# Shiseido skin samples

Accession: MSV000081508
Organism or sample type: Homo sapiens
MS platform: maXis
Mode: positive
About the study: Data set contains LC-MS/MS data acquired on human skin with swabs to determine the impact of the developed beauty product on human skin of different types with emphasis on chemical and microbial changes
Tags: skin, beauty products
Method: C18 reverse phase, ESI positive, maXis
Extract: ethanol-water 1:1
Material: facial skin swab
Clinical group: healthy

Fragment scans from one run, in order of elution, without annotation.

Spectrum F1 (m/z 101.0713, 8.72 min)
        mz  Abundance
=====================
    99.532        159
   101.072       1000

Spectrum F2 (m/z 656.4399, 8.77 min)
        mz  Abundance
=====================
    88.047        151
   173.113        186
   254.151        115
   327.266        123
   370.097        137
   413.431        135
   416.962        127
   454.758        116
   458.855        116
   592.893        113
   653.749        113
   654.119        126
   654.449        199
   656.433       1000

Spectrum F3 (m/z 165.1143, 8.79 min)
        mz  Abundance
=====================
   124.087        111
   125.072        216
   125.093        224
   165.111       1000

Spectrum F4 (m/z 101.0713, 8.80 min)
        mz  Abundance
=====================
   100.113        161
   100.511        188
   101.070       1000
   101.088        230

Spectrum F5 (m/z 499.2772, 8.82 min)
        mz  Abundance
=====================
   226.952         75
   252.876         75
   282.792         79
   300.885         92
   302.814         93
   309.280         68
   362.867        146
   372.203        124
   390.859         44
   402.798         58
   438.827         99
   454.800         75
   497.378         68
   499.277       1000

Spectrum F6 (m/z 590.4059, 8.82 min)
        mz  Abundance
=====================
   133.086        185
   322.869        185
   342.786        167
   368.870        190
   456.759        164
   461.824        197
   527.496        221
   528.805        210
   540.777        249
   570.316        221
   587.409        213
   587.549        649
   587.902        305
   588.557       1000

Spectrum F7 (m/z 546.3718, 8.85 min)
        mz  Abundance
=====================
   272.835         96
   280.028         94
   360.853        114
   361.242        105
   393.253        108
   421.821        123
   438.777         94
   464.753        128
   477.846        145
   482.767        199
   498.789        105
   499.786        126
   501.783        222
   546.369       1000

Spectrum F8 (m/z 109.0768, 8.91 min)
        mz  Abundance
=====================
   109.077       1000

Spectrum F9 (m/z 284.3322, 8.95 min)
        mz  Abundance
=====================
   148.959         60
   168.079         63
   216.916         17
   222.909         39
   240.913         46
   243.890         68
   261.889         28
   279.903         52
   284.331       1000

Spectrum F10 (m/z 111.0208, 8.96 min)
        mz  Abundance
=====================
   108.518       1000

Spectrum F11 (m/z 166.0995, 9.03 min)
        mz  Abundance
=====================
   124.086        837
   138.067        580
   166.100       1000

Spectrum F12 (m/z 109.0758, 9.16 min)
        mz  Abundance
=====================
   108.080         98
   109.076       1000

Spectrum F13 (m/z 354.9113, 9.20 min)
        mz  Abundance
=====================
    90.976        462
   150.929        422
   161.037        322
   222.905        281
   223.905        116
   226.953        387
   240.917       1000
   278.906        332
   306.878         90
   310.878        392
   320.857        563
   338.870        261
   353.298        231
   353.380        261

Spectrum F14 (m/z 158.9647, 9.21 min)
        mz  Abundance
=====================
    90.976       1000

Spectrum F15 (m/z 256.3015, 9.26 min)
        mz  Abundance
=====================
    97.101        232
   102.994        189
   171.089        127
   239.157        205
   256.302       1000

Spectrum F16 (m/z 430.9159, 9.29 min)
        mz  Abundance
=====================
   158.981        241
   177.024        238
   220.943        198
   226.952       1000
   228.987        268
   280.864        235
   294.988        162
   300.882        335
   322.859        348
   344.817        262
   368.868        165
   385.870        171
   386.884        192
   429.273        198

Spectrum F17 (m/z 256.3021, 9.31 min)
        mz  Abundance
=====================
   133.998         22
   213.089         42
   239.151        110
   256.302       1000

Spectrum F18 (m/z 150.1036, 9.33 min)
        mz  Abundance
=====================
   108.082        159
   114.960        186
   118.965        121
   133.077        176
   134.067        264
   150.106       1000

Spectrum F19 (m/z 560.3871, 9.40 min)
        mz  Abundance
=====================
   186.997        274
   254.153        401
   304.844        243
   322.867        442
   366.106        243
   367.812        360
   382.819        240
   395.246        293
   398.875        375
   422.817        391
   496.737        256
   549.388        315
   558.401        401
   560.389       1000

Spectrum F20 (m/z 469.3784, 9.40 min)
        mz  Abundance
=====================
   240.915        481
   257.196        302
   284.862        182
   287.167        213
   338.886        201
   345.815        239
   380.929        210
   400.805        293
   401.811        188
   420.905        220
   422.779        229
   423.787        204
   467.429        548
   469.376       1000

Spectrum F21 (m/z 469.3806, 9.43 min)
        mz  Abundance
=====================
   139.836         18
   218.922         70
   223.228         78
   287.173        351
   330.909         57
   352.942         54
   356.188         36
   366.981         44
   376.800         78
   422.789        139
   424.786         64
   466.964         74
   467.356        120
   469.379       1000

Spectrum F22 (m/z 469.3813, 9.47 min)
        mz  Abundance
=====================
   191.901         87
   219.206        119
   240.916        120
   263.876         83
   287.176         90
   344.816         44
   378.840         45
   400.993        137
   423.793        102
   425.256        109
   469.376       1000

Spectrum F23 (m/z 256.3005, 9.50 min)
        mz  Abundance
=====================
   137.981         41
   172.094        169
   190.907        185
   213.240        210
   228.118         25
   239.149         75
   256.300       1000

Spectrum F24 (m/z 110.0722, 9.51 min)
        mz  Abundance
=====================
   109.077       1000
   109.179         85
   110.073        592

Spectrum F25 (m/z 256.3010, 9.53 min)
        mz  Abundance
=====================
   247.967         36
   254.252        143
   256.299       1000

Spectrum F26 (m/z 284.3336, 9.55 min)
        mz  Abundance
=====================
    80.947        135
   109.080         99
   150.061         59
   216.925        251
   218.937         86
   240.916         49
   281.978         17
   284.332       1000

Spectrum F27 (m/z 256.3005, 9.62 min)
        mz  Abundance
=====================
    90.977         68
   167.884         23
   186.108         96
   195.973         24
   238.946         76
   239.140        117
   256.300       1000

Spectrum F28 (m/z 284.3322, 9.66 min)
        mz  Abundance
=====================
    80.949        159
    98.949         70
   216.903         82
   240.927         60
   247.876         47
   258.156         65
   267.148         97
   284.329       1000

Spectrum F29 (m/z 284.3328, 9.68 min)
        mz  Abundance
=====================
    90.976         69
   108.992         72
   170.033         59
   215.889         72
   216.918        132
   218.948         74
   221.237         26
   240.923         51
   281.030         41
   282.231         38
   284.331       1000

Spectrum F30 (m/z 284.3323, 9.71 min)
        mz  Abundance
=====================
    80.945         45
   173.060         52
   177.124         20
   216.925         77
   239.170         53
   240.919        135
   241.014         33
   270.148         30
   271.963         11
   284.332       1000

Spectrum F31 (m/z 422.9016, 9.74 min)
        mz  Abundance
=====================
   189.011        350
   223.911        318
   226.943        336
   240.917       1000
   241.915        323
   284.904        341
   292.953        313
   294.950        401
   310.899        433
   342.836        350
   348.904        336
   354.977        332
   360.864        364
   385.189        300

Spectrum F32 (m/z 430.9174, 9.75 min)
        mz  Abundance
=====================
   158.967        186
   184.891        156
   226.949       1000
   227.957        134
   235.034        270
   262.954        287
   294.946        128
   295.944        186
   300.896        179
   321.173        144
   362.921        121
   364.997        146
   371.787        123
   428.352        139

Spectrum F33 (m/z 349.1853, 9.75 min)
        mz  Abundance
=====================
   106.973         91
   180.190         26
   283.124        106
   300.946         26
   347.226         87
   349.183       1000

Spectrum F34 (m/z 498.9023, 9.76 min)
        mz  Abundance
=====================
   158.955        403
   162.065         68
   182.834         68
   226.952       1000
   240.915        323
   300.899        342
   322.869        274
   362.863        289
   362.931        323
   363.864        232
   372.247        266
   391.863        148
   436.855        114
   497.329        221

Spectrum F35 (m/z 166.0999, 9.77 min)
        mz  Abundance
=====================
    83.062        232
    86.059        246
   107.061        441
   123.055        246
   124.086        475
   125.074        360
   149.081        246
   166.101       1000

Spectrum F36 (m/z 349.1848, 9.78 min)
        mz  Abundance
=====================
   151.098         78
   240.785         19
   287.997         72
   289.191         48
   347.172         52
   349.186       1000

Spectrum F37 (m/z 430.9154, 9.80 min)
        mz  Abundance
=====================
   158.966        374
   177.017        153
   194.059        110
   220.992         80
   226.950       1000
   227.955        126
   282.868         67
   295.078        128
   297.069        107
   313.193         77
   316.863         77
   318.861         64
   362.956         61
   364.946         61

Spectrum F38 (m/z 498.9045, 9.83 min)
        mz  Abundance
=====================
   158.969        241
   226.930        198
   226.953       1000
   228.949        236
   283.871        193
   294.939        365
   304.848        181
   322.871        193
   325.211        187
   326.962        290
   362.865        224
   363.934        261
   436.856        247
   442.778        244

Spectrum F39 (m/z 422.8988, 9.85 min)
        mz  Abundance
=====================
   158.953        293
   216.915        202
   218.919        355
   222.907       1000
   240.916        997
   244.890        141
   267.104        314
   268.945        232
   278.894        293
   330.892        308
   357.142        170
   376.883        197
   378.858        158
   421.363        155

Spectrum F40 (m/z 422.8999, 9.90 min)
        mz  Abundance
=====================
    90.982        148
   216.904        119
   218.852        124
   240.918       1000
   240.976        134
   241.917        192
   244.884        123
   286.988        123
   308.933        127
   309.905        127
   348.898        168
   360.859        284
   361.836        110
   378.887        118

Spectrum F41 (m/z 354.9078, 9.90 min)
        mz  Abundance
=====================
   120.987        306
   175.125        265
   200.927        347
   216.908        249
   218.953        237
   222.909        608
   226.956        318
   240.923       1000
   244.890        273
   267.049        428
   308.904        494
   311.157        380
   338.867        392
   353.149        220

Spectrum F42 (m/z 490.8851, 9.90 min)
        mz  Abundance
=====================
    90.973        314
   216.929        438
   222.910        682
   240.914        735
   262.907        360
   263.902        367
   280.909        431
   308.904        640
   340.868        367
   376.894        488
   377.889        318
   382.832       1000
   416.860        322
   489.309        512

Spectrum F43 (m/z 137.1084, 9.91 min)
        mz  Abundance
=====================
    95.066        295
   137.108       1000

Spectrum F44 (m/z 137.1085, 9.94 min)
        mz  Abundance
=====================
    79.055        211
   108.904        154
   109.078        171
   137.105       1000

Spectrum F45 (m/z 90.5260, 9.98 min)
        mz  Abundance
=====================
    79.018       1000
    87.998        126
    88.025        801
    89.021        185

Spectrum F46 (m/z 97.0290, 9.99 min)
        mz  Abundance
=====================
    89.508       1000

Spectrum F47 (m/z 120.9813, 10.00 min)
        mz  Abundance
=====================
    84.960       1000
    85.963         20
   102.970        517
   120.981        363

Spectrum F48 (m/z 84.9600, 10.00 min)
        mz  Abundance
=====================
    84.961       1000
    85.201         36

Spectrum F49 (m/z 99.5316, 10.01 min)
        mz  Abundance
=====================
    79.018        436
    87.005         79
    88.023       1000
    91.025         35
    96.009         64
    97.029        824
    98.009         42
    98.028         37

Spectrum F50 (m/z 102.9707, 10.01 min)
        mz  Abundance
=====================
    79.017        238
    84.960       1000
    87.967         32
    88.003         37
    88.023        789
    91.027         28
    97.029        364
    99.025         33
   100.032         41
   102.971        374
